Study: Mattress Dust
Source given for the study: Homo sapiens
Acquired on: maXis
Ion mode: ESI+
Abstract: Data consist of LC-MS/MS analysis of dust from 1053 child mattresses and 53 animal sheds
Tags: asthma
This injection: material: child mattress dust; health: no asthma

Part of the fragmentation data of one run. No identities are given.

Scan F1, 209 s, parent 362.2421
362.242 100

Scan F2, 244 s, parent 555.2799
537.261 7
553.276 7
555.280 100

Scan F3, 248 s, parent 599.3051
581.301 4
582.306 4
597.303 4
599.305 100

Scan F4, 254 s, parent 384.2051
111.039 18
177.111 12
189.043 13
381.697 18
384.203 100

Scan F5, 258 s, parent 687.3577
499.230 5
687.359 100

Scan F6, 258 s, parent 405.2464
133.086 12
145.013 18
174.070 12
177.112 25
189.044 10
207.053 17
251.082 13
262.128 18
277.096 13
381.200 11
403.210 52
405.246 100

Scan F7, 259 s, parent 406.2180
133.085 11
177.110 11
403.230 8
406.217 100

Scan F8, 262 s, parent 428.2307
133.085 5
163.026 5
177.111 12
425.727 14
428.230 100

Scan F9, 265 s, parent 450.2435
177.089 6
305.151 6
447.235 6
447.743 11
448.239 8
450.244 100

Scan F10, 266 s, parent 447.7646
133.085 100
144.074 50
177.112 38
218.102 48
251.077 65
277.090 29
425.217 29

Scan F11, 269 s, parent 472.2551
133.087 5
207.055 3
469.243 8
472.256 100

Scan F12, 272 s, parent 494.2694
133.086 9
144.075 4
166.088 6
196.086 3
491.267 6
491.764 4
494.271 100

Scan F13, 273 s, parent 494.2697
133.085 7
144.075 8
189.044 4
221.140 5
284.137 4
491.265 7
494.270 100

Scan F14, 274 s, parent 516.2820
111.040 3
133.082 4
144.077 6
166.088 3
177.112 3
221.140 4
513.274 6
513.774 4
514.273 4
516.283 100

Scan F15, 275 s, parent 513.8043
133.086 89
144.076 100
166.091 38
188.102 45
240.109 61
262.125 43
453.200 44

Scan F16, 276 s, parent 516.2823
133.085 8
513.268 8
513.776 11
514.266 4
516.282 100

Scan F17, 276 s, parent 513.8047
133.083 100
144.076 35
177.111 71
277.102 44

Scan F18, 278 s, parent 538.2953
133.085 3
144.076 9
166.086 4
177.111 2
188.097 4
395.486 2
535.288 5
535.789 6
538.296 100

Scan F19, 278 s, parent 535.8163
133.085 100
144.075 37
166.087 51
177.112 61
188.098 24
221.137 29
262.124 23
435.222 51

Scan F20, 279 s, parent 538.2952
133.086 7
177.112 3
395.483 5
535.287 5
535.793 4
538.295 100

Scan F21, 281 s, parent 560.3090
133.086 4
144.076 5
166.090 3
177.111 4
557.295 2
557.803 6
558.304 3
560.310 100

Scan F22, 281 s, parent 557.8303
133.085 89
144.076 100
166.089 42
177.113 71
221.143 23
284.144 29
535.292 21

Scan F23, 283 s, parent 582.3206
133.085 8
134.089 1
144.076 3
166.090 3
175.095 1
177.112 4
579.813 4
580.322 2
582.322 100

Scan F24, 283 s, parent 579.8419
133.085 91
144.076 91
166.089 53
177.112 100
188.102 69
221.138 61
232.124 31
347.175 26

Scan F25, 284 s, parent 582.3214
133.085 6
166.089 3
177.112 6
579.312 3
582.322 100

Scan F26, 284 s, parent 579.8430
133.085 94
144.075 70
166.089 100
177.112 96

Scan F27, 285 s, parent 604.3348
133.085 4
144.076 8
166.089 4
177.111 3
188.101 3
221.140 2
601.322 3
601.825 4
602.325 2
604.335 100

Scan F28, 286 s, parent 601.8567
133.084 100
144.074 58
166.091 37
177.113 57
199.090 25
221.138 30
507.289 23

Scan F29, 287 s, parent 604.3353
102.063 5
124.077 6
133.085 16
144.075 10
177.109 6
601.329 6
604.335 100

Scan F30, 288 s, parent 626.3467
117.090 2
122.062 2
133.085 8
144.076 5
166.086 3
177.112 6
178.115 2
188.099 3
210.112 2
623.335 4
623.837 4
626.348 100

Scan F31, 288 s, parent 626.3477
133.087 8
144.076 8
166.090 3
177.115 6
178.113 3
623.341 2
623.844 6
624.337 3
626.347 100

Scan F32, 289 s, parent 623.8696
133.084 100
166.093 30
177.112 60
188.105 27
210.118 28

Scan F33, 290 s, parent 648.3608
133.086 4
144.077 4
166.091 4
177.111 4
188.104 3
210.113 2
221.137 3
331.169 1
523.271 2
645.353 5
645.852 2
648.361 100

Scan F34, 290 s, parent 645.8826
133.085 100
144.075 54
166.089 46
177.112 54
178.115 13
188.103 43
210.115 29
221.137 14
463.246 15

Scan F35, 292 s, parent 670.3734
133.085 7
134.091 3
144.075 6
166.089 7
177.112 4
188.103 4
221.140 3
232.129 2
569.317 2
667.355 4
667.874 3
668.367 3
670.374 100

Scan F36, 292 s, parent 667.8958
133.086 91
144.075 73
166.089 70
177.111 100
178.113 13
188.101 37
199.093 13
210.115 15
221.140 37
287.152 13
349.180 13
435.221 23
569.323 27
613.333 15

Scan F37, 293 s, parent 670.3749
102.066 6
133.084 14
166.087 7
177.115 7
221.138 6
670.373 100

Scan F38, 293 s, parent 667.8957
102.066 22
133.085 100
144.075 48
155.098 21
166.088 31
177.111 31
188.101 19
221.137 24

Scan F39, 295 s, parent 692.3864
133.086 9
144.076 6
166.088 5
177.112 3
188.101 4
210.112 3
221.137 4
689.378 3
690.380 4
692.388 100

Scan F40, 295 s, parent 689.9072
133.087 84
144.075 100
166.088 32
177.110 75
178.122 29
188.101 41
210.114 48
232.122 48

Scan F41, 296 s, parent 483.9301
133.086 25
144.077 21
161.068 9
163.026 11
166.091 14
177.111 24
188.104 23
189.042 14
207.056 15
210.118 17
233.071 23
277.099 18
375.197 12
479.234 15
481.270 11
481.926 49
482.255 53
483.930 100

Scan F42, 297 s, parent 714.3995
133.084 12
144.075 8
166.090 9
177.109 13
188.105 7
655.364 5
711.391 6
711.900 8
714.397 100

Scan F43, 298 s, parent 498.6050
133.085 23
139.032 8
144.076 25
166.087 16
177.111 23
178.113 7
188.103 8
233.069 8
277.099 7
303.112 7
321.120 9
375.199 7
391.183 8
435.222 11
479.250 7
496.600 40
496.933 72
498.607 100

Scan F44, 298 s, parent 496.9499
133.086 53
134.090 21
144.076 54
145.017 24
166.090 51
177.112 100
183.056 22
188.102 18
189.043 19
196.086 41
210.113 23
218.094 19
221.133 32
233.069 41
240.112 34
251.083 18
277.096 36
437.237 22

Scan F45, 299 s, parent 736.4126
133.084 14
144.075 7
155.099 5
177.111 6
188.100 5
736.413 100

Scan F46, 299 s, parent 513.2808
122.063 8
133.086 35
144.076 23
166.089 20
177.112 17
188.103 7
196.081 7
199.093 7
221.141 9
233.070 6
243.123 10
262.130 12
277.097 7
331.172 6
375.202 8
511.274 39
511.607 44
513.281 100

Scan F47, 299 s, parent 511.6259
111.039 21
133.085 92
139.029 29
144.076 100
166.090 56
177.111 84
188.102 25
210.117 20
221.138 18
233.069 27
271.129 21
419.225 22
480.258 19

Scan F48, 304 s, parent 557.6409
117.089 7
133.085 17
139.031 9
144.076 23
166.089 17
177.114 27
210.115 6
221.138 9
287.144 6
507.272 5
523.260 9
555.299 29
555.633 21
555.971 18
557.641 100

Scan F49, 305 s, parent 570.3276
124.080 15
133.084 100
144.076 90
166.090 47
177.112 65
188.102 48
210.116 37
218.097 20
221.141 28
232.127 52
277.095 18
375.199 22
508.273 15
555.282 15

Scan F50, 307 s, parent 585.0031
133.086 74
144.075 93
161.051 18
166.090 68
177.112 100
188.104 33
210.116 33
232.130 24
240.109 15
251.079 16
254.138 23
305.146 14
419.223 19
463.244 14

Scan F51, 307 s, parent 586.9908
133.086 19
140.029 7
144.075 35
146.095 9
166.089 27
177.110 23
188.101 8
210.117 10
221.141 9
243.109 6
277.093 7
419.219 7
479.242 8
551.294 8
584.646 25
584.988 21
585.329 15
586.992 100

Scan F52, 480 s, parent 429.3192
323.307 4
429.318 100

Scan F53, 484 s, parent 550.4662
133.086 6
268.300 77
269.304 17
473.343 100
474.345 11
550.464 45

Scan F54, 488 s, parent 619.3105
499.358 5
500.365 2
539.352 3
617.366 4
619.309 100

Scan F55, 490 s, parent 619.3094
499.363 7
500.361 3
501.365 2
617.371 10
619.309 100

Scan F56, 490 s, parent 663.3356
543.388 6
544.394 3
661.394 5
661.457 2
663.337 100

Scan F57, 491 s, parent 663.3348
543.384 5
661.389 4
663.335 100

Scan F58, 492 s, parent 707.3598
605.429 5
606.415 6
607.434 5
705.415 5
707.363 100

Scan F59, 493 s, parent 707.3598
587.415 4
605.421 4
607.435 7
705.420 6
707.361 100

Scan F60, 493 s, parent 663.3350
294.313 6
543.378 10
562.377 5
661.394 6
663.335 100

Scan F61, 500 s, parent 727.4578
727.460 100

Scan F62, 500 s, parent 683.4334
597.333 2
683.435 100

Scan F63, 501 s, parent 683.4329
597.324 2
683.433 100

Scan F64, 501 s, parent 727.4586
641.353 2
727.458 100

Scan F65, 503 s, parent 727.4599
177.113 2
727.458 100

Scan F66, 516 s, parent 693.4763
693.474 100
693.835 2

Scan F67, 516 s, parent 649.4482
177.110 2
649.449 100

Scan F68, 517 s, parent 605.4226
605.422 100

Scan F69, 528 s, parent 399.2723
324.327 14
325.328 5
341.268 2
399.271 100

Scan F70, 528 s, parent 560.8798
117.091 37
133.085 96
144.076 85
166.088 75
177.112 96
221.142 66
289.164 81
333.190 100
377.219 44

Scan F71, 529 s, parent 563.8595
133.085 7
177.109 12
333.191 6
560.855 5
561.403 9
563.861 100

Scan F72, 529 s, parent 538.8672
133.085 100
144.074 66
166.088 16
177.112 44
199.122 18
221.139 30
289.158 22
333.185 27
377.212 18
419.220 23

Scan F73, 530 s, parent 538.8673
102.068 24
133.085 99
144.076 49
166.090 29
177.111 95
183.210 32
188.103 41
265.162 19
289.158 35
333.188 100
340.316 22
377.215 54
399.276 29
419.231 28
463.261 25
525.286 23
537.349 25

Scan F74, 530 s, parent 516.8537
102.065 22
121.067 21
133.087 75
134.086 21
144.075 51
166.087 24
177.110 100
188.099 38
221.137 22
233.073 29
289.163 21
333.189 67
375.206 22
377.216 50
481.265 21
